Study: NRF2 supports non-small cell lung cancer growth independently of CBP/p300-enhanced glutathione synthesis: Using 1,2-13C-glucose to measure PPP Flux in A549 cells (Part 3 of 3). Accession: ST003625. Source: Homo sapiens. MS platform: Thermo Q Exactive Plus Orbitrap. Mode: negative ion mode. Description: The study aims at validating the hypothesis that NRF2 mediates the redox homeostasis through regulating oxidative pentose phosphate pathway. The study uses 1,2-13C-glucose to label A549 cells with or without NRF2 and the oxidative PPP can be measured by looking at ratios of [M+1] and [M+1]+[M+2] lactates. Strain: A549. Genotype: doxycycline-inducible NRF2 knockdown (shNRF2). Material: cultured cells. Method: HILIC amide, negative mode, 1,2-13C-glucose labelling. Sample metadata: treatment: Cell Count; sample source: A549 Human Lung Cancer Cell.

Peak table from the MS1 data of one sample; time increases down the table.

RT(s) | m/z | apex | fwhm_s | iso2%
160 | 152.022 | 3.0e5 | 6 | -
161 | 60.016 | 4.6e6 | 6 | -
161 | 123.901 | 1.9e6 | 6 | -
162 | 202.108 | 3.0e5 | 5 | -
163 | 232.925 | 5.0e5 | 50 | -
163 | 248.845 | 3.4e5 | 5 | -
164 | 96.921 | 1.7e6 | 7 | -
165 | 128.034 | 9.3e5 | 8 | -
165 | 261.055 | 9.0e5 | 8 | -
166 | 96.921 | 1.8e6 | 2 | -
166 | 276.932 | 8.4e5 | 46 | -
167 | 70.945 | 7.9e5 | 19 | -
167 | 60.016 | 4.0e6 | 7 | -
167 | 139.984 | 1.2e6 | 2 | -
167 | 61.987 | 1.1e6 | 8 | -
167 | 201.053 | 5.1e5 | 8 | -
168 | 258.921 | 1.9e6 | 45 | -
168 | 123.901 | 1.6e6 | 3 | -
168 | 90.018 | 7.8e5 | 21 | -
169 | 61.017 | 1.4e6 | 2 | -
169 | 248.845 | 2.9e5 | 10 | -
169 | 96.968 | 2.3e6 | 3 | -
169 | 134.046 | 9.1e5 | 4 | -
170 | 125.899 | 5.4e5 | 5 | -
171 | 139.984 | 1.5e6 | 2 | -
171 | 128.034 | 1.7e6 | 5 | -
171 | 70.945 | 9.3e5 | 7 | -
173 | 60.016 | 3.2e6 | 2 | -
174 | 125.899 | 4.7e5 | 4 | -
175 | 399.262 | 3.9e5 | 5 | -
175 | 60.016 | 2.8e6 | 6 | -
175 | 134.046 | 1.0e6 | 5 | -
177 | 96.921 | 2.5e6 | 2 | -
177 | 294.032 | 3.4e5 | 7 | -
177 | 258.055 | 2.5e6 | 7 | -
178 | 70.945 | 1.0e6 | 3 | -
178 | 224.067 | 6.8e5 | 7 | -
178 | 125.899 | 3.4e5 | 3 | -
178 | 259.059 | 3.7e5 | 7 | -
179 | 330.150 | 8.4e5 | 16 | -
180 | 136.891 | 3.1e6 | 1 | -
180 | 99.925 | 7.3e5 | 19 | -
180 | 130.956 | 3.7e5 | 67 | -
180 | 60.016 | 2.3e6 | 1 | -
180 | 61.987 | 9.2e5 | 4 | -
180 | 130.041 | 3.7e5 | 3 | -
181 | 252.088 | 4.4e5 | 7 | -
181 | 125.899 | 3.0e5 | 2 | -
182 | 60.016 | 1.8e6 | 2 | -
182 | 61.987 | 8.0e5 | 1 | -
183 | 61.017 | 8.3e5 | 2 | -
183 | 70.945 | 1.2e6 | 6 | -
183 | 168.024 | 9.8e5 | 62 | -
183 | 181.050 | 8.6e5 | 8 | -
183 | 78.958 | 6.4e5 | 11 | -
184 | 96.968 | 2.5e6 | 8 | -
184 | 60.016 | 1.8e6 | 3 | -
184 | 130.041 | 4.9e5 | 4 | -
185 | 183.015 | 2.9e5 | 3 | -
185 | 96.968 | 4.2e6 | 1 | -
185 | 174.946 | 5.8e5 | 1 | -
186 | 274.132 | 8.3e5 | 6 | -
186 | 129.038 | 4.6e5 | 9 | -
186 | 261.055 | 1.6e6 | 3 | 11
186 | 148.006 | 4.4e5 | 3 | -
186 | 154.946 | 3.1e5 | 18 | -
186 | 60.016 | 1.5e6 | 2 | -
186 | 174.045 | 7.3e5 | 3 | 72
186 | 124.006 | 4.8e5 | 2 | -
187 | 70.945 | 1.3e6 | 3 | -
187 | 72.942 | 1.1e6 | 23 | -
187 | 134.046 | 1.0e6 | 12 | -
187 | 187.061 | 7.4e5 | 4 | -
187 | 526.350 | 3.9e6 | 3 | -
187 | 112.998 | 7.9e5 | 24 | -
187 | 316.109 | 7.3e5 | 3 | 64
187 | 178.063 | 7.0e5 | 4 | -
187 | 134.073 | 9.0e5 | 4 | 29
187 | 280.132 | 7.6e5 | 3 | -
187 | 101.060 | 6.0e5 | 4 | -
188 | 129.038 | 5.4e5 | 1 | -
188 | 527.354 | 1.1e6 | 3 | -
188 | 130.041 | 5.3e5 | 3 | -
188 | 70.945 | 1.4e6 | 2 | -
189 | 60.016 | 1.5e6 | 1 | -
189 | 172.957 | 6.0e5 | 48 | -
189 | 96.968 | 2.5e6 | 3 | -
189 | 99.925 | 8.3e5 | 13 | -
189 | 215.032 | 4.7e5 | 13 | -
189 | 75.008 | 4.6e5 | 39 | -
189 | 134.046 | 1.0e6 | 2 | -
189 | 91.030 | 2.9e5 | 7 | -
190 | 258.055 | 3.8e6 | 4 | -
190 | 294.032 | 5.3e5 | 4 | 38
190 | 224.067 | 1.2e6 | 4 | 10
190 | 130.050 | 4.3e5 | 14 | -
191 | 134.046 | 1.0e6 | 2 | -
191 | 96.921 | 4.3e6 | 16 | -
191 | 70.945 | 1.3e6 | 2 | -
192 | 124.990 | 1.1e6 | 9 | -
192 | 145.061 | 5.2e5 | 11 | -
192 | 216.124 | 2.8e6 | 3 | -
192 | 130.041 | 7.0e5 | 5 | -
192 | 128.891 | 3.7e5 | 11 | -
192 | 160.841 | 4.9e5 | 13 | -
193 | 117.018 | 1.2e6 | 11 | -
193 | 116.034 | 6.2e5 | 12 | -
193 | 246.135 | 3.4e5 | 3 | -
193 | 241.119 | 3.3e5 | 3 | -
193 | 249.099 | 3.3e5 | 6 | -
193 | 128.009 | 3.3e5 | 19 | -
193 | 124.990 | 3.5e6 | 2 | -
193 | 259.112 | 2.8e6 | 3 | -
193 | 131.034 | 6.2e5 | 9 | -
193 | 162.838 | 5.5e5 | 11 | -
193 | 526.166 | 5.2e5 | 3 | -
193 | 102.018 | 3.1e5 | 5 | -
194 | 265.030 | 3.7e6 | 1 | -
194 | 263.023 | 2.8e6 | 1 | -
194 | 148.990 | 2.0e6 | 1 | -
194 | 162.067 | 1.9e6 | 2 | -
194 | 226.968 | 1.6e6 | 2 | -
194 | 159.029 | 1.5e6 | 2 | -
194 | 100.039 | 1.4e6 | 2 | -
194 | 150.997 | 1.3e6 | 2 | -
194 | 115.020 | 1.3e6 | 2 | -
194 | 177.022 | 1.3e6 | 2 | -
194 | 75.008 | 1.2e6 | 3 | -
194 | 162.022 | 1.2e6 | 2 | -
194 | 120.011 | 1.2e6 | 2 | -
194 | 218.103 | 1.1e6 | 2 | -
194 | 267.036 | 1.0e6 | 1 | -
194 | 117.026 | 8.2e5 | 2 | -
194 | 220.110 | 8.1e5 | 2 | -
194 | 208.061 | 8.0e5 | 2 | -
194 | 222.044 | 6.5e5 | 2 | -
194 | 329.028 | 6.3e5 | 1 | -
194 | 327.021 | 5.3e5 | 2 | -
194 | 129.018 | 4.7e5 | 2 | -
194 | 183.077 | 4.7e5 | 2 | -
194 | 76.011 | 4.6e5 | 2 | -
194 | 215.067 | 4.0e5 | 2 | -
194 | 146.045 | 3.9e5 | 10 | -
194 | 173.045 | 3.9e5 | 3 | -
194 | 309.011 | 3.6e5 | 1 | -
194 | 114.023 | 3.5e5 | 2 | -
194 | 83.013 | 3.4e5 | 2 | -
194 | 233.060 | 3.0e5 | 2 | -
194 | 132.867 | 4.9e6 | 3 | -
194 | 145.013 | 4.7e6 | 2 | -
194 | 160.061 | 3.0e6 | 2 | -
194 | 70.029 | 2.2e6 | 1 | -
194 | 137.986 | 2.2e6 | 2 | -
194 | 227.067 | 2.0e6 | 2 | -
194 | 200.039 | 1.8e6 | 2 | -
194 | 144.029 | 1.5e6 | 2 | -
194 | 115.003 | 1.4e6 | 3 | -
194 | 125.000 | 1.3e6 | 2 | -
194 | 190.017 | 1.2e6 | 2 | -
194 | 228.975 | 1.1e6 | 2 | -
194 | 127.007 | 9.3e5 | 2 | -
194 | 175.024 | 9.1e5 | 2 | -
194 | 131.009 | 8.9e5 | 2 | -
194 | 203.056 | 7.6e5 | 2 | -
194 | 306.953 | 7.2e5 | 2 | -
194 | 103.039 | 6.9e5 | 5 | -
194 | 112.039 | 6.1e5 | 2 | -
194 | 145.061 | 5.9e5 | 1 | -
194 | 192.024 | 5.8e5 | 2 | -
194 | 130.888 | 5.1e5 | 10 | -
194 | 126.997 | 5.0e5 | 2 | -
194 | 217.072 | 4.5e5 | 2 | -
194 | 316.134 | 4.3e5 | 3 | -
194 | 275.036 | 4.1e5 | 2 | -
194 | 197.808 | 4.1e5 | 3 | -
194 | 100.003 | 4.1e5 | 2 | -
194 | 217.108 | 3.9e5 | 3 | -
194 | 164.029 | 3.9e5 | 2 | -
194 | 160.007 | 3.8e5 | 2 | -
194 | 116.006 | 3.6e5 | 2 | -
194 | 117.009 | 3.5e5 | 3 | -
194 | 145.991 | 3.4e5 | 2 | -
194 | 192.033 | 3.3e5 | 2 | -
194 | 180.032 | 3.2e5 | 2 | -
194 | 209.961 | 3.2e5 | 2 | -
194 | 195.810 | 3.0e5 | 3 | -
194 | 256.040 | 3.0e5 | 2 | -
194 | 286.141 | 2.9e5 | 2 | -
194 | 96.968 | 3.3e6 | 2 | -
194 | 125.899 | 7.9e5 | 1 | -
194 | 98.024 | 6.7e5 | 4 | -
194 | 143.045 | 6.1e5 | 2 | -
194 | 399.059 | 4.9e5 | 2 | -
194 | 80.964 | 4.9e5 | 2 | -
194 | 217.035 | 4.1e5 | 2 | -
194 | 138.859 | 3.2e5 | 3 | -
194 | 226.025 | 3.1e5 | 1 | -
194 | 302.017 | 3.1e5 | 2 | -
194 | 296.061 | 3.5e6 | 2 | 27
194 | 303.003 | 3.4e6 | 2 | -
194 | 294.054 | 3.1e6 | 2 | -
194 | 190.058 | 2.8e6 | 2 | -
194 | 292.055 | 2.0e6 | 2 | -
194 | 299.007 | 1.5e6 | 3 | -
194 | 294.062 | 1.3e6 | 2 | -
194 | 152.883 | 1.2e6 | 8 | -
194 | 150.886 | 1.1e6 | 5 | -
194 | 341.054 | 1.1e6 | 1 | -
194 | 132.899 | 8.4e5 | 3 | -
194 | 266.804 | 8.1e5 | 3 | -
194 | 118.968 | 7.8e5 | 2 | -
194 | 300.011 | 7.5e5 | 2 | -
194 | 71.013 | 6.6e5 | 2 | -
194 | 210.842 | 6.5e5 | 2 | -
194 | 222.011 | 6.4e5 | 2 | -
194 | 136.060 | 6.1e5 | 2 | -
194 | 342.057 | 6.0e5 | 1 | -
194 | 251.005 | 5.6e5 | 1 | -
194 | 260.062 | 5.4e5 | 2 | -
194 | 130.050 | 5.3e5 | 6 | -
194 | 154.880 | 5.2e5 | 2 | -
194 | 400.063 | 4.9e5 | 2 | -
194 | 276.978 | 4.6e5 | 1 | -
194 | 298.011 | 4.5e5 | 2 | -
194 | 235.045 | 4.3e5 | 2 | -
194 | 272.982 | 4.2e5 | 2 | -
194 | 267.010 | 4.2e5 | 2 | -
194 | 227.022 | 4.1e5 | 1 | -
194 | 326.760 | 4.0e5 | 2 | -
194 | 185.045 | 4.0e5 | 2 | -
194 | 237.052 | 3.6e5 | 1 | -
194 | 250.981 | 3.4e5 | 2 | -
194 | 212.839 | 3.4e5 | 2 | -
194 | 162.842 | 3.3e5 | 2 | -
194 | 129.004 | 3.2e5 | 2 | -
194 | 95.980 | 3.2e5 | 3 | -
194 | 113.023 | 3.2e5 | 3 | -
194 | 227.007 | 3.1e5 | 1 | -
194 | 164.839 | 2.9e5 | 3 | -
195 | 136.891 | 4.3e6 | 4 | -
195 | 210.931 | 3.1e6 | 1 | -
195 | 155.045 | 2.6e6 | 2 | -
195 | 116.971 | 1.5e6 | 2 | -
195 | 268.801 | 1.5e6 | 2 | -
195 | 270.976 | 1.2e6 | 1 | -
195 | 202.108 | 1.2e6 | 2 | -
195 | 270.798 | 1.0e6 | 2 | -
195 | 346.872 | 9.8e5 | 4 | -
195 | 303.013 | 9.7e5 | 2 | -
195 | 245.975 | 7.1e5 | 9 | -
195 | 348.870 | 6.9e5 | 2 | -
195 | 88.003 | 6.1e5 | 3 | -
195 | 286.912 | 5.7e5 | 2 | -
195 | 144.040 | 4.4e5 | 2 | -
195 | 252.992 | 4.2e5 | 2 | -
195 | 111.055 | 4.2e5 | 2 | -
195 | 305.010 | 3.9e5 | 2 | -
195 | 270.058 | 3.8e5 | 2 | -
195 | 112.050 | 3.1e5 | 9 | -
195 | 95.951 | 3.0e5 | 2 | -
195 | 134.046 | 3.8e6 | 6 | -
195 | 114.935 | 1.7e6 | 1 | -
195 | 169.833 | 1.4e6 | 2 | -
195 | 125.899 | 1.3e6 | 1 | -
195 | 167.836 | 1.2e6 | 2 | -
195 | 294.032 | 8.0e5 | 1 | -
195 | 82.953 | 7.3e5 | 2 | -
195 | 371.105 | 7.3e5 | 2 | -
195 | 171.831 | 6.5e5 | 2 | -
195 | 135.970 | 5.9e5 | 9 | -
195 | 321.024 | 4.7e5 | 1 | -
195 | 243.968 | 4.7e5 | 9 | -
195 | 398.104 | 4.2e5 | 3 | -
195 | 328.757 | 3.9e5 | 2 | -
195 | 286.051 | 3.5e5 | 6 | -
195 | 170.023 | 3.5e5 | 2 | -
195 | 272.795 | 3.1e5 | 3 | -
195 | 74.024 | 3.0e5 | 3 | -
195 | 123.901 | 3.3e6 | 2 | -
195 | 255.233 | 1.7e6 | 6 | -
195 | 171.027 | 1.2e6 | 6 | -
195 | 173.033 | 9.7e5 | 4 | -
195 | 155.001 | 8.1e5 | 2 | -
195 | 173.004 | 4.7e5 | 2 | -
195 | 73.028 | 4.4e5 | 6 | -
195 | 213.186 | 3.7e5 | 2 | -
195 | 213.004 | 3.1e5 | 1 | -
195 | 384.719 | 2.9e5 | 1 | -
196 | 194.905 | 1.2e6 | 1 | -
196 | 102.956 | 8.9e5 | 10 | -
196 | 401.078 | 4.0e5 | 2 | -
196 | 171.102 | 3.0e5 | 4 | -
196 | 241.217 | 2.9e5 | 10 | -
196 | 144.102 | 2.9e5 | 4 | -
196 | 61.017 | 2.8e6 | 5 | -
196 | 116.927 | 1.8e6 | 1 | -
196 | 103.002 | 5.3e5 | 1 | -
196 | 129.055 | 4.6e5 | 13 | -
196 | 119.016 | 4.2e5 | 6 | -
196 | 288.986 | 3.9e5 | 1 | -
196 | 212.979 | 2.3e6 | 22 | -
196 | 61.987 | 1.9e6 | 8 | -
196 | 269.249 | 3.3e5 | 5 | -
196 | 185.118 | 3.0e5 | 4 | -
197 | 112.984 | 3.5e6 | 2 | -
197 | 65.013 | 2.1e6 | 12 | -
197 | 125.899 | 1.3e6 | 2 | -
197 | 283.264 | 1.0e6 | 7 | -
197 | 280.011 | 3.1e5 | 3 | -
197 | 96.968 | 3.5e6 | 1 | -
197 | 136.891 | 2.4e6 | 1 | -
197 | 258.055 | 1.3e6 | 1 | -
197 | 261.055 | 1.2e6 | 1 | -
197 | 188.041 | 1.0e6 | 6 | -
197 | 167.836 | 8.8e5 | 1 | -
197 | 187.038 | 6.6e5 | 6 | -
197 | 190.047 | 4.5e5 | 3 | -
197 | 104.953 | 3.9e5 | 6 | -
198 | 123.901 | 3.9e6 | 3 | -
198 | 116.933 | 1.6e6 | 10 | -
198 | 146.965 | 7.9e5 | 4 | -
198 | 150.986 | 5.1e5 | 10 | -
198 | 112.984 | 4.9e6 | 1 | -
198 | 146.982 | 2.3e6 | 15 | 35
198 | 119.946 | 4.1e5 | 6 | -
198 | 169.992 | 3.3e5 | 5 | -
198 | 60.016 | 4.8e6 | 3 | -
198 | 114.935 | 3.7e6 | 3 | -
198 | 166.050 | 5.5e5 | 5 | -
199 | 123.901 | 3.4e6 | 2 | -
199 | 200.092 | 4.0e5 | 2 | -
199 | 125.899 | 1.2e6 | 5 | -
200 | 114.935 | 3.6e6 | 7 | -
200 | 174.001 | 3.1e6 | 8 | -
200 | 326.120 | 3.7e5 | 1 | -
200 | 176.008 | 2.0e6 | 8 | -
201 | 152.064 | 9.3e5 | 4 | -
201 | 242.096 | 9.1e5 | 2 | -
201 | 123.901 | 3.3e6 | 3 | -
201 | 244.103 | 8.6e5 | 2 | -
201 | 243.100 | 6.1e5 | 2 | -
201 | 245.106 | 3.8e5 | 4 | -
201 | 512.334 | 3.5e5 | 3 | -
201 | 140.985 | 5.2e5 | 13 | -
201 | 153.067 | 4.5e5 | 7 | -
201 | 198.069 | 3.3e5 | 2 | -
201 | 310.057 | 3.0e5 | 6 | -
202 | 154.070 | 4.6e5 | 3 | -
202 | 254.080 | 2.9e6 | 1 | 26
202 | 146.081 | 5.6e5 | 2 | -
202 | 96.968 | 5.0e5 | 1 | -
202 | 189.055 | 4.1e5 | 7 | -
202 | 276.062 | 3.8e5 | 1 | -
202 | 128.958 | 3.7e5 | 2 | -
202 | 88.039 | 7.4e5 | 3 | -
202 | 127.896 | 6.2e5 | 13 | -
202 | 103.039 | 3.2e5 | 6 | -
202 | 202.108 | 2.9e5 | 3 | -
202 | 159.018 | 1.9e6 | 8 | -
202 | 330.117 | 1.8e6 | 2 | -
202 | 332.124 | 1.1e6 | 2 | -
202 | 61.017 | 6.8e5 | 3 | -
203 | 134.046 | 2.9e6 | 7 | -
203 | 309.054 | 5.4e5 | 8 | -
203 | 286.091 | 3.5e5 | 2 | -
203 | 187.048 | 3.1e5 | 1 | -
203 | 92.033 | 3.0e6 | 8 | -
203 | 324.993 | 5.3e5 | 9 | -
203 | 357.068 | 3.9e5 | 5 | -
203 | 308.051 | 3.5e5 | 6 | -
204 | 307.047 | 7.6e5 | 5 | -
204 | 243.062 | 4.1e5 | 4 | -
204 | 246.075 | 4.0e5 | 3 | -
204 | 327.000 | 3.8e5 | 6 | -
204 | 187.048 | 3.3e5 | 3 | -
204 | 187.038 | 3.2e5 | 3 | -
204 | 276.085 | 3.3e6 | 3 | -
204 | 278.092 | 2.0e6 | 3 | -
204 | 125.899 | 1.3e6 | 3 | -
204 | 151.060 | 1.1e6 | 4 | -
204 | 241.093 | 7.7e5 | 3 | -
204 | 337.906 | 6.6e5 | 11 | -
204 | 339.904 | 3.4e5 | 3 | -
204 | 427.072 | 3.1e5 | 4 | -
204 | 123.901 | 3.7e6 | 3 | -
204 | 232.059 | 2.1e6 | 3 | -
205 | 131.090 | 1.1e6 | 1 | -
205 | 147.044 | 1.1e6 | 4 | -
205 | 89.051 | 2.2e6 | 5 | -
205 | 125.899 | 1.1e6 | 2 | -
205 | 271.070 | 6.0e5 | 3 | -
205 | 315.096 | 4.1e5 | 3 | -
205 | 206.054 | 4.1e5 | 8 | -
205 | 116.049 | 2.9e5 | 3 | -
205 | 346.142 | 4.5e5 | 3 | -
205 | 279.080 | 3.6e5 | 10 | -
206 | 127.000 | 3.6e6 | 9 | -
206 | 212.090 | 5.0e5 | 3 | -
207 | 93.034 | 1.3e6 | 21 | -
207 | 144.066 | 6.2e5 | 3 | -
